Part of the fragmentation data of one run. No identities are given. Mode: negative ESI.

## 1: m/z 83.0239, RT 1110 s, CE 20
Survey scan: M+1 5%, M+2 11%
83.024:100 64.936:2 75.034:2

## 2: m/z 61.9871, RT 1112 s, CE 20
61.987:100 61.995:20

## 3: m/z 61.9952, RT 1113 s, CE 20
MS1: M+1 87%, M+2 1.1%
61.987:100 61.995:21

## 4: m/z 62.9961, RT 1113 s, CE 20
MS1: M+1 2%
62.996:100

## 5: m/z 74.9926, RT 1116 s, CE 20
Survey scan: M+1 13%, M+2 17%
74.993:100 59.966:1

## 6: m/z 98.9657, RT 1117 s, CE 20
67.021:100 95.874:85 65.978:78 58.033:75

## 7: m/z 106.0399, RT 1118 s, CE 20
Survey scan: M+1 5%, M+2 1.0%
106.040:100 65.013:19 64.018:13 79.029:2 68.077:1 79.098:1

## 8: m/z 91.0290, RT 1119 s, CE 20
91.029:100 50.002:45 74.990:36 64.018:5 59.966:4 50.045:2

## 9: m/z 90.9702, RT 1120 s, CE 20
90.970:100 74.990:30 50.002:30 64.018:4 59.966:3 65.013:2 75.961:2 64.005:2

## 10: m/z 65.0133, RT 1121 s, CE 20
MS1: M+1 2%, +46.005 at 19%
65.013:100 64.006:5

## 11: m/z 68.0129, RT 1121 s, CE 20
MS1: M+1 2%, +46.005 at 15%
68.013:100 50.002:70 65.997:4

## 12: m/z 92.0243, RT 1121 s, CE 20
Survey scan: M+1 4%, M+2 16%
65.013:100 92.024:46 50.002:9 64.006:3 75.989:3

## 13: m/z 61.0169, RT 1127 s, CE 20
60.992:100 61.017:1 60.968:1

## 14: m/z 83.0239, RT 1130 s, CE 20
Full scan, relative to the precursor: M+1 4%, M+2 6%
83.024:100 65.013:3 68.000:1 71.896:1 75.993:1 53.924:1

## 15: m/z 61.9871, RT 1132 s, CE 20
61.987:100 61.995:21

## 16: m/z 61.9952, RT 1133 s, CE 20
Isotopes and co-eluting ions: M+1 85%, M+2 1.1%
61.987:100 61.995:21

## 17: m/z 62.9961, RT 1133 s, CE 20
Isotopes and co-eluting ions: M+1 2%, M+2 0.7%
62.996:100

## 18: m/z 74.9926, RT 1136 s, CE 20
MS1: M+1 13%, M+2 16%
74.993:100 59.966:1

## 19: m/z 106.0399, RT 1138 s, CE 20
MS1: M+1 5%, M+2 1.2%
106.040:100 65.013:18 64.018:14 79.029:2 65.098:1

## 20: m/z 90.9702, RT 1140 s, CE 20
90.970:100 50.002:33 74.990:31 59.966:5 64.018:3

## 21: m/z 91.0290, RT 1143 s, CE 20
91.029:100 74.990:44 50.002:43 64.018:6 59.966:3 59.013:3 50.071:2

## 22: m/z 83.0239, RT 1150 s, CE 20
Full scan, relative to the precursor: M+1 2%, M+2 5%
83.024:100 65.013:2 65.071:1

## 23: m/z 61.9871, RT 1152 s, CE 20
61.987:100 61.995:22

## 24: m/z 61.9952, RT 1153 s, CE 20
61.987:100 61.995:21

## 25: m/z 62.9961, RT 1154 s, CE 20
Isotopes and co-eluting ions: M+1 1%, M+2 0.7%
62.996:100 60.992:1

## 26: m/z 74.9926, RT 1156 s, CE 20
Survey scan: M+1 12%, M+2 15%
74.993:100 67.979:1

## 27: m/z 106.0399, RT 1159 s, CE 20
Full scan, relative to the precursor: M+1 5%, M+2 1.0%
106.040:100 65.013:19 64.018:11 79.029:1 96.013:1 67.091:1

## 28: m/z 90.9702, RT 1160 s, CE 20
90.970:100 74.990:36 50.002:31 64.018:3 59.966:3 64.006:2 75.961:2 59.013:1

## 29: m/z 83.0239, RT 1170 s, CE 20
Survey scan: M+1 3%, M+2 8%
83.024:100 65.013:4 53.936:1 59.047:1

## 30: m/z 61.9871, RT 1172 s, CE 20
61.987:100 61.995:20

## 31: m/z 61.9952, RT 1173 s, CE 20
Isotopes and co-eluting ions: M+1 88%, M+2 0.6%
61.987:100 61.995:21

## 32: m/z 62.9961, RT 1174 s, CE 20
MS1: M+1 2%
62.996:100 60.082:1

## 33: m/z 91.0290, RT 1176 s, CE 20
91.029:100 74.990:49 50.002:46 59.966:5 64.018:3 65.013:2 59.013:2 64.006:2

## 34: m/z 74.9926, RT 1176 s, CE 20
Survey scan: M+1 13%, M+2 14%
74.993:100 59.966:1

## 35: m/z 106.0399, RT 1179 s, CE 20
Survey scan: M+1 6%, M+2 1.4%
106.040:100 65.013:17 64.018:13 79.029:1 81.946:1 100.051:1

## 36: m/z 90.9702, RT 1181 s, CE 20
90.970:100 74.990:39 50.002:28 64.018:4 59.966:3 61.027:1 75.961:1 57.905:1

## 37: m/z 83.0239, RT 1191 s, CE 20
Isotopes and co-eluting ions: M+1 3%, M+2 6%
83.024:100 65.013:4 68.000:2 65.997:1

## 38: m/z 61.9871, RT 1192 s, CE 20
61.987:100 61.995:22

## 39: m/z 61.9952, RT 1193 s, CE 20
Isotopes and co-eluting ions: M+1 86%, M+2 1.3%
61.987:100 61.995:23

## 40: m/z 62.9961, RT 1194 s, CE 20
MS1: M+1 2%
62.996:100 62.970:1

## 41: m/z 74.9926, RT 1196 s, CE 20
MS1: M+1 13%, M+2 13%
74.993:100 59.966:1

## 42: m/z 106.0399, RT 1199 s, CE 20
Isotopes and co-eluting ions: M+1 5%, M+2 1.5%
106.040:100 65.013:18 64.018:12 79.029:1 69.991:1 75.031:1 59.995:1 56.029:1

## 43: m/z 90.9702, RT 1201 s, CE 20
90.970:100 74.990:36 50.002:19 59.966:3 64.018:2

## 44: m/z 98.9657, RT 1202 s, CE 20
73.374:100 93.075:79

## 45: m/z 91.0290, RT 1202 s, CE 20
91.029:100 50.002:42 74.990:25 64.018:6 59.966:2 64.005:2 65.013:1

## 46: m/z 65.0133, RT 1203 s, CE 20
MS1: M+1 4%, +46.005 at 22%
65.013:100 64.005:5

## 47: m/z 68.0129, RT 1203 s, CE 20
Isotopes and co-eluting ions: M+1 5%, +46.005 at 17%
68.013:100 50.002:85 65.997:4

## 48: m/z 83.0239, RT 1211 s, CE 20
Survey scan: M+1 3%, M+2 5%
83.024:100 68.000:3 65.013:2 65.997:1 63.061:1 52.936:1

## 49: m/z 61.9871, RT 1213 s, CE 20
61.987:100 61.995:20

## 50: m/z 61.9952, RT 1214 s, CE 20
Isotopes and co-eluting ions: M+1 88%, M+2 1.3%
61.987:100 61.995:20

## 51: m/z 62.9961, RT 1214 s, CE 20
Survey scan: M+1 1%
62.996:100 60.992:1

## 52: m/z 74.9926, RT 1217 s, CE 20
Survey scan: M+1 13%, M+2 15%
74.993:100 59.966:1

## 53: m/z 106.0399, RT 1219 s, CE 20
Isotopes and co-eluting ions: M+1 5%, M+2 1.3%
106.040:100 65.013:18 64.018:14 79.029:1 97.871:1 103.109:1

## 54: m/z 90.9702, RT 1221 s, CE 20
90.970:100 74.990:34 50.002:31 64.018:4 59.966:3 65.095:2 65.013:1 63.013:1

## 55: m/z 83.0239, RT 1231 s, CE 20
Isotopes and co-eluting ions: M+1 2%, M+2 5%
83.024:100 65.013:2 68.000:2 60.932:1 58.024:1

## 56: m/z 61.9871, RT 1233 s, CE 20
61.987:100 61.995:21

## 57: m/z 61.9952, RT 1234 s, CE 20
61.987:100 61.995:21

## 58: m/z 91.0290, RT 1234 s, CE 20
91.029:100 74.990:45 50.002:43 59.966:6 64.018:4

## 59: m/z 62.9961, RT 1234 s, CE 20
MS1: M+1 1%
62.996:100 60.992:1 54.018:1

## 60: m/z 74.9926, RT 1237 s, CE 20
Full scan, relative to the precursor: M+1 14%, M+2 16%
74.993:100 59.966:1

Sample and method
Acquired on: Q Exactive
Sample: method: data-dependent acquisition, negative mode, collision energy 20; run type: pooled QC; material: Marine particulate matter; chromatography: HILIC; SeQuant ZIC- pHILIC (150 x 2.1mm,5um)
Study: Homarine catabolism: Isotope-tracing metabolomics experiments for cruise TN397
